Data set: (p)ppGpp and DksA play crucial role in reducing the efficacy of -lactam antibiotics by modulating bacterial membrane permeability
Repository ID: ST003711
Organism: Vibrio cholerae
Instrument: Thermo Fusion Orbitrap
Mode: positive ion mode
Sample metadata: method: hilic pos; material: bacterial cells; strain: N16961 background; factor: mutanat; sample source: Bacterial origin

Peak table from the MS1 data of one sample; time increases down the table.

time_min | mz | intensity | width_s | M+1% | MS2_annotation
2.05 | 731.999 | 2.8e5 | 99 | - |
2.05 | 735.993 | 2.7e5 | 99 | 6 |
2.05 | 739.988 | 7.4e4 | 99 | - |
2.11 | 454.293 | 1.4e5 | 14 | 24 | LPE 16:0, C21H44NO7P [M+H]+
2.28 | 221.170 | 9.9e4 | 11 | 28 |
2.31 | 393.286 | 2.4e6 | 7 | 22 |
2.31 | 432.238 | 8.8e5 | 9 | 24 |
2.31 | 415.212 | 5.0e5 | 9 | 24 |
2.31 | 376.260 | 4.3e5 | 7 | 21 |
2.31 | 434.313 | 7.6e4 | 12 | - |
2.46 | 136.062 | 1.0e5 | 15 | - | C5H6N5+
2.49 | 246.206 | 1.1e5 | 14 | 14 | C13H28NO3+
2.52 | 326.110 | 2.1e5 | 26 | 13 |
2.60 | 137.046 | 1.6e6 | 17 | 6 |
2.60 | 871.078 | 1.0e5 | 76 | - |
2.68 | 202.180 | 6.7e6 | 8 | 12 | 4-Hydroxy-1-(2-hydroxyethyl)-2,2,6,6-tetramethylpiperidine, C11H23NO2 [M+H]+
2.68 | 268.104 | 1.5e5 | 20 | 13 |
2.68 | 232.044 | 9.6e4 | 71 | - |
2.68 | 339.049 | 7.6e4 | 67 | - |
2.68 | 230.047 | 7.3e4 | 72 | - |
2.71 | 177.044 | 3.0e5 | 74 | - |
2.77 | 181.038 | 9.7e4 | 74 | - |
2.80 | 713.067 | 5.4e6 | 81 | 8 |
2.80 | 711.070 | 4.6e6 | 81 | 9 |
2.80 | 721.055 | 3.3e5 | 79 | 7 |
2.80 | 550.063 | 1.8e5 | 78 | - |
2.80 | 874.074 | 1.7e5 | 74 | 87 |
2.80 | 873.075 | 1.6e5 | 79 | - |
2.80 | 448.051 | 1.5e5 | 78 | 13 |
2.80 | 872.076 | 1.5e5 | 76 | - |
2.80 | 660.064 | 1.2e5 | 83 | - |
2.83 | 709.073 | 2.3e6 | 79 | 8 |
2.83 | 552.060 | 4.6e5 | 76 | - |
2.83 | 553.059 | 3.7e5 | 78 | - |
2.83 | 554.057 | 3.5e5 | 79 | 53 |
2.83 | 551.062 | 2.7e5 | 74 | - |
2.83 | 444.057 | 2.1e5 | 78 | - |
2.83 | 605.064 | 1.5e5 | 79 | 59 |
2.83 | 609.058 | 8.7e4 | 83 | - |
2.86 | 717.061 | 2.4e6 | 81 | 6 |
2.86 | 338.050 | 7.2e5 | 74 | - |
2.86 | 285.047 | 6.5e5 | 76 | - |
2.86 | 340.047 | 5.7e5 | 76 | - |
2.86 | 283.050 | 4.2e5 | 76 | - |
2.86 | 287.044 | 4.1e5 | 76 | - |
2.86 | 336.053 | 3.5e5 | 74 | - |
2.86 | 179.041 | 2.9e5 | 74 | - |
2.86 | 342.044 | 2.3e5 | 76 | - |
2.86 | 391.054 | 2.2e5 | 79 | - |
2.86 | 501.054 | 1.8e5 | 78 | - |
2.86 | 289.041 | 1.4e5 | 76 | - |
2.86 | 395.048 | 1.1e5 | 79 | - |
2.88 | 716.061 | 2.8e5 | 81 | - |
2.88 | 446.054 | 2.6e5 | 78 | - |
2.88 | 499.057 | 2.5e5 | 79 | - |
2.88 | 393.051 | 2.3e5 | 78 | - |
2.88 | 497.060 | 1.9e5 | 79 | - |
2.88 | 503.051 | 9.0e4 | 76 | - |
2.88 | 603.066 | 7.3e4 | 81 | - |
2.97 | 662.061 | 8.7e4 | 81 | - |
3.00 | 658.067 | 1.1e5 | 83 | - |
3.03 | 389.056 | 9.0e4 | 79 | - |
3.11 | 707.076 | 5.4e5 | 79 | - |
3.14 | 202.180 | 6.1e5 | 7 | 11 | 4-Hydroxy-1-(2-hydroxyethyl)-2,2,6,6-tetramethylpiperidine, C11H23NO2 [M+H]+
3.14 | 143.118 | 1.2e5 | 7 | - | C7H15N2O+
3.20 | 186.160 | 9.2e4 | 7 | - |
3.23 | 723.052 | 8.2e4 | 78 | - |
3.26 | 393.286 | 4.1e5 | 7 | 22 |
3.26 | 376.259 | 8.1e4 | 7 | - |
3.29 | 124.039 | 3.0e6 | 7 | 7 |
3.29 | 231.170 | 1.7e5 | 7 | - |
3.29 | 331.125 | 1.4e5 | 7 | - |
3.29 | 302.207 | 7.4e4 | 7 | - |
3.32 | 332.218 | 1.3e5 | 7 | 16 |
3.32 | 112.051 | 1.1e5 | 9 | - |
3.34 | 754.926 | 1.3e5 | 9 | 8 |
3.34 | 300.138 | 1.1e5 | 20 | 15 | C13H22N3O3S+
3.34 | 752.929 | 1.0e5 | 9 | - |
3.37 | 158.154 | 7.2e5 | 16 | 10 |
3.37 | 74.097 | 7.4e4 | 129 | - |
3.40 | 202.180 | 3.1e5 | 9 | 11 | 4-Hydroxy-1-(2-hydroxyethyl)-2,2,6,6-tetramethylpiperidine, C11H23NO2 [M+H]+
3.40 | 288.192 | 9.9e4 | 9 | 12 | C13H26N3O4+
3.43 | 276.108 | 6.3e6 | 7 | 12 | C11H18NO7+
3.43 | 314.064 | 2.2e6 | 7 | 13 |
3.43 | 302.196 | 6.5e5 | 7 | 17 |
3.43 | 321.166 | 4.8e5 | 7 | 14 | C13H25N2O7+
3.43 | 298.090 | 4.7e5 | 7 | 11 |
3.43 | 544.189 | 2.5e5 | 9 | 23 |
3.43 | 186.076 | 2.2e5 | 7 | - |
3.43 | 582.144 | 1.5e5 | 9 | - |
3.43 | 138.055 | 1.1e5 | 7 | - |
3.43 | 352.020 | 7.5e4 | 7 | - |
3.46 | 334.161 | 7.0e5 | 9 | 14 |
3.46 | 432.238 | 1.6e5 | 11 | 27 |
3.46 | 415.212 | 9.2e4 | 12 | 28 |
3.46 | 473.265 | 7.7e4 | 12 | 34 |
3.52 | 137.046 | 5.4e6 | 23 | 5 |
3.52 | 269.088 | 3.2e6 | 23 | 12 |
3.52 | 393.286 | 4.0e5 | 11 | 20 |
3.52 | 713.067 | 1.7e5 | 7 | - |
3.52 | 711.070 | 1.5e5 | 7 | - |
3.52 | 715.064 | 1.4e5 | 7 | - |
3.52 | 709.073 | 8.7e4 | 7 | - |
3.52 | 717.061 | 7.9e4 | 7 | - |
3.55 | 537.169 | 5.0e5 | 19 | 21 | C20H25N8O10+
3.55 | 359.229 | 1.0e5 | 9 | 19 |
3.55 | 138.043 | 7.4e4 | 23 | - |
3.58 | 575.125 | 4.2e5 | 19 | 21 | C20H24KN8O10+
3.58 | 327.141 | 4.0e5 | 16 | 13 |
3.58 | 267.072 | 1.3e5 | 19 | 11 | C10H11N4O5+
3.61 | 307.044 | 3.2e6 | 23 | 11 |
3.61 | 291.070 | 2.8e5 | 23 | 11 |
3.61 | 380.977 | 1.1e5 | 23 | 12 |
3.64 | 220.118 | 4.9e5 | 7 | 10 | pantothenic acid, C9H17NO5 [M+H]+
3.73 | 302.196 | 6.2e6 | 11 | 16 | C15H28NO5+
3.73 | 258.170 | 9.9e4 | 11 | 14 | C13H24NO4+
3.76 | 150.113 | 2.2e5 | 16 | 7 |
3.76 | 233.150 | 1.3e5 | 11 | 10 |
3.79 | 197.001 | 6.3e5 | 11 | - |
3.79 | 393.286 | 6.2e5 | 7 | 22 |
3.79 | 155.974 | 5.4e5 | 11 | - |
3.79 | 432.238 | 3.1e5 | 7 | 25 |
3.79 | 713.067 | 2.5e5 | 7 | - |
3.79 | 711.070 | 2.0e5 | 7 | - |
3.79 | 415.212 | 2.0e5 | 7 | 26 |
3.79 | 715.064 | 1.9e5 | 7 | - |
3.79 | 199.001 | 1.8e5 | 9 | - |
3.79 | 735.993 | 1.3e5 | 7 | - |
3.79 | 733.996 | 1.3e5 | 7 | - |
3.79 | 376.259 | 1.2e5 | 7 | - |
3.79 | 731.999 | 1.1e5 | 7 | - |
3.79 | 717.061 | 1.1e5 | 16 | - |
3.79 | 473.265 | 8.6e4 | 7 | - |
3.79 | 737.990 | 7.3e4 | 7 | - |
3.85 | 152.057 | 1.0e6 | 19 | 7 | C5H6N5O+
3.85 | 190.013 | 4.1e5 | 19 | 5 |
4.02 | 300.138 | 1.8e5 | 32 | 15 | C13H22N3O3S+
4.02 | 129.102 | 9.9e4 | 20 | 9 | C6H13N2O+
4.08 | 393.286 | 2.8e5 | 7 | 23 |
4.08 | 432.238 | 1.1e5 | 7 | - |
4.14 | 233.175 | 1.7e5 | 349 | - | C12H25O4+
4.17 | 244.093 | 9.6e4 | 20 | 12 |
4.17 | 251.185 | 7.7e4 | 221 | 15 |
4.20 | 155.974 | 8.7e4 | 11 | - |
4.23 | 80.050 | 1.0e5 | 229 | - | C5H6N+
4.35 | 139.050 | 3.0e6 | 9 | 6 |
4.50 | 246.127 | 1.2e5 | 32 | 13 |
4.53 | 432.238 | 8.5e4 | 7 | 33 |
4.58 | 166.086 | 1.4e6 | 25 | 11 | C9H12NO2+
4.58 | 120.081 | 3.6e5 | 25 | 10 | C8H10N+
4.58 | 402.212 | 8.0e4 | 11 | 23 | C19H32NO8+
4.61 | 197.001 | 3.2e5 | 5 | - |
4.61 | 155.974 | 2.9e5 | 5 | - |
4.61 | 199.001 | 9.0e4 | 7 | - |
4.67 | 260.053 | 1.6e5 | 18 | - |
4.67 | 229.155 | 1.3e5 | 35 | 14 |
4.70 | 86.097 | 3.3e5 | 23 | 6 |
4.70 | 205.097 | 9.1e4 | 23 | 15 | Tryptophan, C11H12N2O2 [M+H]+
4.73 | 132.102 | 1.7e6 | 23 | 0 |
4.73 | 133.105 | 1.3e5 | 23 | 6 |
4.85 | 323.039 | 8.6e4 | 9 | - |
4.88 | 197.001 | 1.1e6 | 7 | 7 |
4.88 | 155.974 | 9.8e5 | 7 | 5 |
4.88 | 172.956 | 3.6e5 | 5 | - |
4.88 | 173.985 | 1.8e5 | 7 | - |
4.88 | 174.953 | 1.3e5 | 5 | - |
4.88 | 285.083 | 1.3e5 | 9 | - |
4.88 | 200.997 | 1.2e5 | 7 | - |
4.88 | 196.004 | 8.2e4 | 7 | - |
4.88 | 154.977 | 7.5e4 | 7 | - |
4.94 | 284.099 | 3.4e6 | 16 | 11 | C10H14N5O5+
4.94 | 322.055 | 1.6e6 | 20 | 11 | C10H13KN5O5+
4.94 | 152.057 | 8.8e5 | 16 | 6 | C5H6N5O+
4.94 | 306.081 | 1.7e5 | 18 | 11 |
4.94 | 605.147 | 1.5e5 | 14 | 21 |
4.94 | 567.191 | 1.4e5 | 14 | 17 | C20H27N10O10+
4.94 | 342.152 | 1.1e5 | 16 | 14 |
4.94 | 360.011 | 8.2e4 | 20 | 13 |
4.97 | 395.987 | 9.1e4 | 20 | 12 |
5.00 | 227.043 | 1.8e5 | 7 | - |
5.00 | 189.087 | 1.2e5 | 7 | - | Aceglutamide, C7H12N2O4 [M+H]+
5.06 | 172.956 | 1.2e5 | 7 | - |
5.09 | 159.113 | 1.3e5 | 19 | - | C7H15N2O2+
5.12 | 194.946 | 8.9e4 | 7 | - |
5.15 | 137.046 | 1.6e5 | 7 | - |
5.15 | 136.062 | 7.3e4 | 69 | - | C5H6N5+
5.24 | 118.086 | 2.5e5 | 12 | - |
5.27 | 229.155 | 1.8e5 | 9 | 11 |
5.30 | 197.001 | 1.3e6 | 7 | 7 |
5.30 | 155.974 | 1.2e6 | 7 | 5 |
5.30 | 150.059 | 5.9e5 | 13 | 6 | Methionine, C5H11NO2S [M+H]+
5.30 | 172.956 | 5.0e5 | 7 | - |
5.30 | 173.985 | 2.3e5 | 7 | - |
5.30 | 174.953 | 1.6e5 | 7 | - |
5.30 | 200.997 | 1.5e5 | 7 | - |
5.30 | 154.977 | 1.4e5 | 7 | - |
5.30 | 196.004 | 1.4e5 | 7 | - |
5.30 | 133.032 | 1.1e5 | 13 | 6 |
5.30 | 195.005 | 8.2e4 | 9 | - |
5.30 | 153.979 | 8.1e4 | 7 | - |
